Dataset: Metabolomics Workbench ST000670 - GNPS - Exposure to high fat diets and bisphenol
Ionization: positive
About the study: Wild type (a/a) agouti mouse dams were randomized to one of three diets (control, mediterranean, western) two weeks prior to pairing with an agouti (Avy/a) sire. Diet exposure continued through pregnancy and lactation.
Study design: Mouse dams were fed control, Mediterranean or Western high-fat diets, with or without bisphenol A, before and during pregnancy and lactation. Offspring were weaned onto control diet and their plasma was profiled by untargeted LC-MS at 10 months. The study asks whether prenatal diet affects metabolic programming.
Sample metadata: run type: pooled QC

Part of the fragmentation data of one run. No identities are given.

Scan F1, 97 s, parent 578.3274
1. 104.1072, 11
2. 313.2837, 3
3. 317.2686, 4
4. 371.2261, 20
5. 372.2270, 17
6. 373.2293, 14
7. 439.2272, 4
8. 459.2400, 5
9. 477.2359, 3
10. 478.3232, 5
11. 480.2865, 5
12. 480.3325, 3
13. 498.3447, 11
14. 505.4218, 4
15. 518.3205, 15
16. 520.3381, 11
17. 521.4182, 5
18. 523.4327, 19
19. 526.3024, 4
20. 539.4209, 8
21. 541.4220, 10
22. 556.4416, 72
23. 557.4515, 3
24. 558.2520, 3
25. 558.2833, 5
26. 558.4102, 6
27. 558.4487, 84
28. 578.3295, 100

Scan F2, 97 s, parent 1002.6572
1. 496.3394, 23
2. 497.3428, 3
3. 518.3215, 13
4. 526.3044, 3
5. 621.3960, 22
6. 991.6719, 81
7. 992.6721, 24
8. 1002.6602, 100

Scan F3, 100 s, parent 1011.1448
1. 104.1073, 1
2. 496.3390, 1
3. 510.3553, 1
4. 515.3115, 1
5. 518.3199, 1
6. 522.8000, 1
7. 533.3422, 4
8. 534.2952, 1
9. 762.9799, 2
10. 763.4804, 3
11. 763.9816, 1
12. 926.5201, 1
13. 927.5205, 1
14. 991.6713, 2
15. 992.6733, 2
16. 1007.9080, 1
17. 1011.1486, 100

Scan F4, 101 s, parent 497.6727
1. 86.0977, 5
2. 104.1079, 22
3. 105.1110, 8
4. 124.9998, 8
5. 184.0732, 100
6. 185.0763, 36
7. 314.2767, 7
8. 479.3324, 53
9. 495.7557, 5

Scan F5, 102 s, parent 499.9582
1. 124.9992, 11
2. 184.0736, 100
3. 185.0765, 34
4. 186.0773, 7
5. 313.2759, 4
6. 314.2773, 11
7. 420.2548, 4
8. 479.3319, 27
9. 482.3424, 3
10. 496.3373, 3
11. 497.3424, 66

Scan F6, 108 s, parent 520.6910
1. 86.0976, 4
2. 104.1073, 21
3. 124.9990, 6
4. 184.0728, 100
5. 315.2789, 4
6. 318.1967, 6
7. 401.2004, 4
8. 426.3571, 53
9. 459.2478, 8
10. 460.2501, 12
11. 461.2527, 56
12. 475.2108, 5
13. 478.3287, 5
14. 485.2643, 6
15. 496.3401, 15
16. 502.3281, 29
17. 503.2397, 4
18. 503.4084, 4
19. 504.3459, 8
20. 518.3178, 14
21. 518.6798, 5

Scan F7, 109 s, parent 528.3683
1. 104.1074, 3
2. 124.9998, 10
3. 184.0738, 100
4. 339.2890, 11
5. 445.2707, 4
6. 469.2880, 19
7. 504.3436, 21
8. 522.3554, 45
9. 528.3630, 52

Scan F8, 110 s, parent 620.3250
1. 104.1069, 3
2. 184.0726, 20
3. 339.2205, 2
4. 445.2024, 2
5. 475.2104, 4
6. 501.2325, 4
7. 504.2740, 8
8. 554.3589, 5
9. 560.3019, 14
10. 572.3699, 68
11. 620.3220, 100

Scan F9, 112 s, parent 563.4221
1. 184.0730, 10
2. 283.1870, 2
3. 339.2500, 26
4. 492.3444, 1
5. 510.3549, 13
6. 563.4275, 100

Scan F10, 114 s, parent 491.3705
1. 165.0290, 6
2. 183.0413, 10
3. 184.0728, 5
4. 229.0013, 20
5. 339.2879, 15
6. 379.1056, 4
7. 435.1679, 46
8. 480.3427, 100
9. 491.3683, 21

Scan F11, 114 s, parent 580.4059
1. 184.0726, 13
2. 504.3427, 5
3. 522.3549, 100
4. 577.4223, 5
5. 577.4766, 6
6. 580.4050, 16

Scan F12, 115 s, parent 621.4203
1. 133.0861, 4
2. 177.1115, 4
3. 184.0731, 3
4. 341.1835, 4
5. 371.2268, 3
6. 415.2542, 26
7. 614.4808, 78
8. 621.4139, 100
